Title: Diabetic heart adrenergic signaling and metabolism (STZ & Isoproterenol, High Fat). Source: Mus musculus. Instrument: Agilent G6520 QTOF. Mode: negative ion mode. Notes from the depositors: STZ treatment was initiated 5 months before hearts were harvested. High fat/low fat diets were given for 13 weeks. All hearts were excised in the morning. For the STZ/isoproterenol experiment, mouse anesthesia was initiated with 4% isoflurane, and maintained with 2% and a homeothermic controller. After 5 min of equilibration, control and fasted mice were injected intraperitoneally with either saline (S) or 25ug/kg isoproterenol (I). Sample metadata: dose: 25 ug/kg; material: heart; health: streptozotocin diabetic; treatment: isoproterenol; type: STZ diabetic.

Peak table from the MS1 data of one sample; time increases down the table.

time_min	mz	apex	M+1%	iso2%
4.96	241.086	1.6e3	-	-
4.96	442.129	1.2e3	-	-
4.96	271.102	1.0e3	-	-
4.96	361.232	8.4e2	-	-
4.97	195.134	1.7e3	-	-
4.97	570.454	1.4e3	45	-
4.97	995.991	8.7e2	-	-
4.97	182.973	7.8e2	-	-
4.99	89.041	3.1e3	-	-
4.99	264.051	1.6e3	-	-
4.99	134.891	1.5e3	-	-
4.99	635.196	1.3e3	56	-
4.99	341.151	9.6e2	-	-
4.99	640.530	8.8e2	-	-
5.01	656.562	2.2e3	-	-
5.01	98.005	1.8e3	-	-
5.01	309.179	1.4e3	-	-
5.01	452.128	1.0e3	-	-
5.01	271.098	9.4e2	-	-
5.01	826.520	7.9e2	-	-
5.02	436.155	2.6e3	-	-
5.02	301.086	1.0e3	-	-
5.04	473.170	8.7e2	-	-
5.04	318.056	7.8e2	-	-
5.06	282.078	3.4e3	-	-
5.06	441.124	3.4e3	-	-
5.06	381.119	9.5e2	-	-
5.07	846.599	1.4e3	-	-
5.07	269.231	1.2e3	-	-
5.07	642.543	1.2e3	-	-
5.07	834.503	8.8e2	-	-
5.07	938.976	8.0e2	-	-
5.09	472.169	3.6e3	-	-
5.09	126.017	1.2e3	-	-
5.09	150.038	9.0e2	-	-
5.09	760.507	8.8e2	-	-
5.11	169.003	3.0e3	-	-
5.11	237.143	2.6e3	-	-
5.11	185.150	2.5e3	-	-
5.11	937.987	1.1e3	-	-
5.11	189.019	9.2e2	-	-
5.11	760.496	8.4e2	-	-
5.11	245.973	8.3e2	-	-
5.11	127.011	7.9e2	-	-
5.14	271.222	2.4e3	21	-
5.14	823.539	1.7e3	-	-
5.14	330.248	1.2e3	-	-
5.14	683.580	9.3e2	-	-
5.16	759.501	1.2e3	-	-
5.16	203.990	1.0e3	-	-
5.16	819.520	9.9e2	-	-
5.17	236.101	1.9e3	-	-
5.17	220.141	1.3e3	-	-
5.17	657.564	1.2e3	-	-
5.17	214.061	1.1e3	-	-
5.17	168.014	1.1e3	-	-
5.17	266.051	7.8e2	-	-
5.19	364.223	3.3e3	-	-
5.19	901.481	1.2e3	-	-
5.19	465.135	8.4e2	-	-
5.21	1051.044	1.7e3	32	-
5.21	917.651	1.6e3	-	-
5.21	169.117	8.2e2	-	-
5.22	300.085	8.2e2	-	-
5.25	978.959	4.1e3	-	-
5.25	776.535	1.3e3	-	-
5.25	307.257	8.6e2	-	-
5.25	474.185	8.1e2	-	-
5.27	311.216	4.0e3	21	-
5.27	257.232	1.1e3	-	-
5.27	213.958	9.2e2	-	-
5.29	900.475	1.7e3	-	-
5.29	216.163	1.4e3	-	-
5.29	149.043	1.2e3	-	-
5.29	393.366	1.0e3	-	-
5.30	832.608	1.3e3	53	-
5.30	1088.653	1.0e3	-	-
5.30	496.151	9.9e2	-	-
5.32	269.226	1.5e3	-	-
5.32	995.567	1.1e3	-	-
5.32	806.523	1.0e3	-	-
5.34	455.114	1.1e3	-	-
5.35	97.026	1.4e3	-	-
5.35	473.169	8.9e2	-	-
5.35	918.655	8.6e2	-	-
5.35	313.226	8.2e2	-	-
5.37	898.472	1.9e3	66	-
5.37	304.042	1.3e3	-	-
5.37	442.127	1.0e3	-	-
5.37	473.176	8.1e2	-	-
5.39	993.562	2.1e3	58	-
5.40	407.150	1.3e3	-	-
5.40	183.134	1.2e3	-	-
5.40	241.209	1.1e3	-	-
5.40	185.119	8.6e2	-	-
5.42	169.119	2.4e3	-	-
5.42	620.582	1.3e3	-	-
5.42	239.991	8.6e2	-	-
5.42	901.497	7.9e2	-	-
5.45	278.217	1.5e3	-	-
5.45	304.230	1.0e3	-	-
5.47	436.147	1.9e3	-	-
5.47	962.622	9.9e2	-	-
5.47	543.128	9.3e2	-	-
5.49	407.146	1.3e3	-	-
5.50	343.110	1.1e3	-	-
5.50	359.112	9.0e2	-	-
5.50	257.230	8.2e2	-	-
5.52	822.557	1.6e3	-	-
5.52	478.074	1.1e3	-	-
5.54	212.063	1.7e3	-	-
5.54	241.207	1.0e3	-	-
5.54	473.171	8.0e2	-	-
5.55	304.046	1.7e3	-	-
5.55	1074.619	1.4e3	-	-
5.57	269.073	3.5e3	-	-
5.57	436.153	1.5e3	-	-
5.57	535.143	1.5e3	39	-
5.57	309.206	8.7e2	-	-
5.59	211.126	1.6e3	-	-
5.59	721.468	8.2e2	60	-
5.60	108.018	1.8e3	-	-
5.62	211.997	3.6e3	20	-
5.62	287.155	1.1e3	-	-
5.64	305.042	3.9e3	-	-
5.64	421.119	1.4e3	-	-
5.64	326.027	1.2e3	-	-
5.64	806.537	1.1e3	-	-
5.64	901.485	9.0e2	-	-
5.67	315.247	2.2e3	24	-
5.67	1109.592	8.6e2	84	-
5.69	793.545	1.1e3	-	-
5.69	1130.573	1.0e3	78	-
5.69	212.066	1.0e3	-	-
5.70	557.125	1.1e3	-	-
5.70	581.217	7.9e2	-	-
5.72	168.015	1.3e3	-	-
5.72	466.145	1.2e3	28	-
5.72	177.037	8.6e2	-	-
5.74	301.210	1.1e3	-	-
5.75	429.173	2.2e3	-	-
5.75	292.163	2.0e3	-	-
5.75	1108.590	1.0e3	-	-
5.75	490.238	8.0e2	-	-
5.77	557.128	1.0e3	-	-
5.77	171.131	9.1e2	-	-
5.79	313.231	3.3e3	22	-
5.79	327.022	2.3e3	-	-
5.79	161.042	1.6e3	-	-
5.79	647.230	1.1e3	-	-
5.80	486.128	3.0e3	-	-
5.80	797.517	2.1e3	52	-
5.80	340.999	1.0e3	-	-
5.82	738.523	9.9e2	-	-
5.84	464.145	2.5e3	-	-
5.84	289.050	2.2e3	-	-
5.84	173.113	1.9e3	-	-
5.84	145.996	1.2e3	-	-
5.85	254.070	1.3e3	-	-
5.85	326.032	9.8e2	-	-
5.87	737.520	1.9e3	-	-
5.87	141.013	1.2e3	-	-
5.87	171.133	9.7e2	-	-
5.87	286.097	8.7e2	-	-
5.88	239.071	3.1e3	-	-
5.88	800.519	1.1e3	-	-
5.90	882.505	3.0e3	-	-
5.90	739.520	1.0e3	-	-
5.92	488.126	1.2e3	-	-
5.92	760.479	9.6e2	-	-
5.93	217.025	1.8e3	-	-
5.93	752.447	1.8e3	-	-
5.93	488.239	1.6e3	-	-
5.93	465.146	1.4e3	-	-
5.93	616.458	1.2e3	51	-
5.95	761.561	3.7e3	48	-
5.95	959.955	1.3e3	-	-
5.95	176.039	1.2e3	-	-
5.95	625.248	1.0e3	-	-
5.97	810.491	1.2e3	-	-
5.97	908.552	1.1e3	-	-
5.97	691.963	8.2e2	-	-
5.97	687.529	8.0e2	-	-
5.98	906.567	2.5e3	-	-
6.00	719.450	3.8e3	-	-
6.00	751.445	3.6e3	-	-
6.00	746.472	3.2e3	-	-
6.00	403.349	1.6e3	-	-
6.00	391.280	9.3e2	-	-
6.00	733.435	9.2e2	-	-
6.00	845.514	7.8e2	-	-
6.02	750.509	3.0e3	-	-
6.02	764.542	9.1e2	-	-
6.02	201.034	8.4e2	-	-
6.02	349.116	7.9e2	-	-
6.03	846.600	3.0e3	-	-
6.03	1001.616	1.2e3	-	-
6.03	171.129	9.0e2	-	-
6.05	738.521	1.2e3	-	-
6.05	777.460	1.1e3	-	-
6.05	1009.992	9.3e2	-	-
6.05	711.925	9.1e2	-	-
6.07	720.453	1.9e3	-	-
6.07	222.088	1.8e3	-	-
6.07	171.004	1.2e3	-	-
6.08	403.348	1.7e3	37	-
6.08	262.123	1.0e3	-	-
6.10	900.494	1.5e3	62	-
6.10	895.585	1.5e3	-	-
6.10	862.522	1.1e3	51	-
6.10	213.140	8.0e2	-	-
6.12	101.022	2.0e3	-	-
6.12	907.553	1.9e3	-	-
6.12	241.210	7.9e2	-	-
6.13	160.094	1.9e3	-	-
6.13	763.549	1.5e3	57	-
6.13	316.108	8.4e2	-	-
6.13	716.509	7.8e2	-	-
6.15	721.476	2.8e3	-	-
6.15	793.538	1.3e3	-	-
6.15	407.145	1.0e3	-	-
6.15	778.484	9.1e2	-	-
6.17	891.575	3.4e3	-	-
6.17	760.476	1.6e3	-	-
6.17	271.095	1.6e3	-	-
6.17	289.053	1.1e3	-	-
6.17	697.446	1.0e3	56	-
6.17	254.065	9.8e2	-	-
6.18	847.605	1.6e3	-	-
6.18	835.516	1.0e3	-	-
6.18	171.134	9.8e2	-	-
6.18	146.010	7.9e2	-	-
6.20	303.050	1.2e3	-	-
6.20	391.277	8.0e2	-	-
6.22	249.140	2.9e3	-	-
6.22	198.067	2.4e3	-	-
6.22	680.605	1.1e3	-	-
6.23	222.095	1.1e3	-	-
6.23	777.479	9.3e2	-	-
6.23	94.923	8.8e2	-	-
6.25	899.480	9.9e2	-	-
6.27	286.095	9.6e2	-	-
6.28	892.562	3.0e3	-	-
6.28	763.554	1.5e3	-	-
6.28	316.112	9.6e2	-	-
6.28	294.066	8.4e2	-	-
6.30	311.215	2.3e3	-	-
6.30	764.543	8.4e2	-	-
6.32	57.034	8.7e2	-	-
6.33	285.094	2.7e3	-	-
6.35	328.228	1.2e3	-	-
6.35	256.085	1.1e3	-	-
6.38	800.532	9.9e2	-	-
6.40	343.116	1.8e3	-	-
6.40	772.514	1.0e3	-	-
6.42	222.091	8.2e2	-	-
6.43	538.180	9.3e2	-	-
6.45	159.099	1.3e3	-	-
6.45	895.574	1.1e3	-	-
6.45	185.114	1.0e3	-	-
6.45	886.521	8.0e2	-	-
6.47	379.082	3.1e3	-	-
6.47	722.486	1.5e3	-	-
6.48	600.223	1.2e3	-	-
6.48	810.503	8.6e2	-	-
6.48	391.280	8.5e2	-	-
6.48	146.023	8.3e2	-	-
6.50	110.973	2.3e3	-	-
6.50	781.532	8.7e2	-	-
6.50	221.067	8.6e2	-	-
6.50	909.541	7.8e2	73	-
6.51	309.268	9.0e2	-	-
6.51	919.600	8.5e2	75	-
6.51	294.061	8.5e2	-	-
6.53	789.519	2.1e3	-	-
6.55	92.925	1.2e3	-	-
6.55	407.146	1.2e3	-	-
6.56	695.451	1.2e3	-	-
6.56	657.564	1.0e3	-	-
6.58	208.065	1.1e3	-	-
6.58	359.110	1.0e3	-	-
6.60	781.536	1.1e3	-	-
6.60	286.091	8.0e2	-	-
6.61	309.216	2.6e3	-	-
6.61	173.087	2.5e3	-	-
6.61	642.542	1.2e3	-	-
6.61	725.447	7.9e2	-	-
6.63	909.542	9.8e2	-	-
6.63	465.142	9.6e2	-	-
6.63	116.959	8.8e2	-	-
6.65	211.075	2.4e3	-	-
6.65	761.542	1.8e3	-	-
6.65	247.037	1.0e3	-	-
6.65	329.247	9.7e2	-	-
6.65	258.917	8.6e2	-	-
6.66	869.564	3.9e3	56	-
6.66	911.601	1.2e3	53	-
6.66	842.946	7.9e2	-	-
6.68	292.066	2.4e3	-	-
6.68	810.512	8.3e2	-	-
6.68	753.454	8.2e2	-	-
6.70	876.542	1.6e3	-	-
6.70	877.579	1.6e3	-	-
6.70	882.540	8.1e2	-	-
6.71	730.476	8.0e2	-	-
6.73	173.092	2.2e3	-	-
6.73	722.473	1.5e3	-	-
6.75	780.534	2.0e3	-	-
6.75	316.109	1.7e3	-	-
6.75	735.445	8.4e2	-	-
6.76	845.540	2.1e3	-	-
6.76	695.451	1.2e3	55	-
6.76	291.157	1.1e3	-	-
6.76	895.559	1.1e3	-	-
6.76	777.519	7.9e2	71	-
6.78	137.021	2.7e3	-	-
6.78	635.196	8.3e2	-	-
6.80	331.259	1.1e3	31	-
6.80	179.053	8.5e2	-	-
6.81	874.570	1.7e3	-	-
6.81	294.064	1.2e3	-	-
6.81	146.021	9.9e2	-	-
6.81	325.024	9.3e2	-	-
6.81	1009.021	8.7e2	-	-
6.81	241.210	8.4e2	-	-
6.81	861.515	8.0e2	-	-
6.81	764.539	8.0e2	-	-
6.85	381.363	8.5e2	-	-
6.86	247.037	1.3e3	-	-
6.86	861.527	1.1e3	-	-
6.88	171.099	2.3e3	-	-
6.88	171.002	2.0e3	-	-
6.88	359.110	8.9e2	39	-
6.88	882.519	8.1e2	-	-
6.90	138.020	1.1e3	-	-
6.90	829.542	9.6e2	-	-
6.90	835.514	8.9e2	-	-
6.90	286.093	7.9e2	-	-
6.91	875.576	1.1e3	-	-
6.93	772.524	1.1e3	-	-
6.93	253.209	1.0e3	-	-
6.93	777.536	9.1e2	-	-
6.96	761.530	2.5e3	-	-
6.96	171.130	9.8e2	-	-
6.96	269.240	9.7e2	-	-
6.96	757.520	9.1e2	-	-
6.96	727.474	7.8e2	-	-
6.98	860.519	3.0e3	39	-
6.98	814.531	8.7e2	-	-
6.98	799.535	8.3e2	-	-
7.00	812.520	1.7e3	-	-
7.00	806.543	1.2e3	-	-
7.00	163.036	8.7e2	-	-
7.01	874.571	1.5e3	-	-
7.01	855.521	1.1e3	-	-
7.01	318.091	1.0e3	-	-
7.01	835.514	9.3e2	-	-
7.03	202.045	1.7e3	-	-
7.03	284.262	1.1e3	-	-
7.03	881.531	9.2e2	-	-
7.05	391.281	9.9e2	-	-
7.05	359.112	9.1e2	-	-
7.06	173.090	1.9e3	-	-
7.06	238.020	1.8e3	-	-
7.06	876.560	1.6e3	-	-
7.06	325.023	8.8e2	-	-
7.08	834.505	2.5e3	-	-
7.08	828.535	2.3e3	-	-
7.08	730.472	1.1e3	-	-
7.08	208.024	9.9e2	-	-
7.10	845.556	2.5e3	-	-
7.10	645.293	1.3e3	-	-
7.11	820.538	3.9e3	-	-
7.11	880.545	1.5e3	-	-
7.13	827.534	2.8e3	-	-
7.13	743.520	1.3e3	-	-
7.13	135.028	9.2e2	-	-
7.16	683.579	9.9e2	-	-
7.16	887.599	8.0e2	79	-
7.18	853.558	2.2e3	-	-
7.19	318.094	1.0e3	-	-
7.21	256.090	9.8e2	-	-
7.21	813.522	8.7e2	-	-
7.23	129.089	2.5e3	-	-
7.24	146.021	8.0e2	-	-
7.26	762.503	2.5e3	51	-
7.26	645.290	1.9e3	-	-
7.26	329.243	1.1e3	-	-
7.26	731.477	7.8e2	-	-
7.28	697.469	3.2e3	-	-
7.28	181.066	2.5e3	-	-
7.28	880.559	1.8e3	-	-
7.28	879.579	1.7e3	-	-
7.28	465.137	9.2e2	-	-
7.28	829.537	9.0e2	-	-
7.28	875.577	8.2e2	-	-
7.29	761.522	2.6e3	-	-
7.29	821.538	1.3e3	-	-
7.29	289.053	8.3e2	-	-
7.29	601.224	7.8e2	-	-
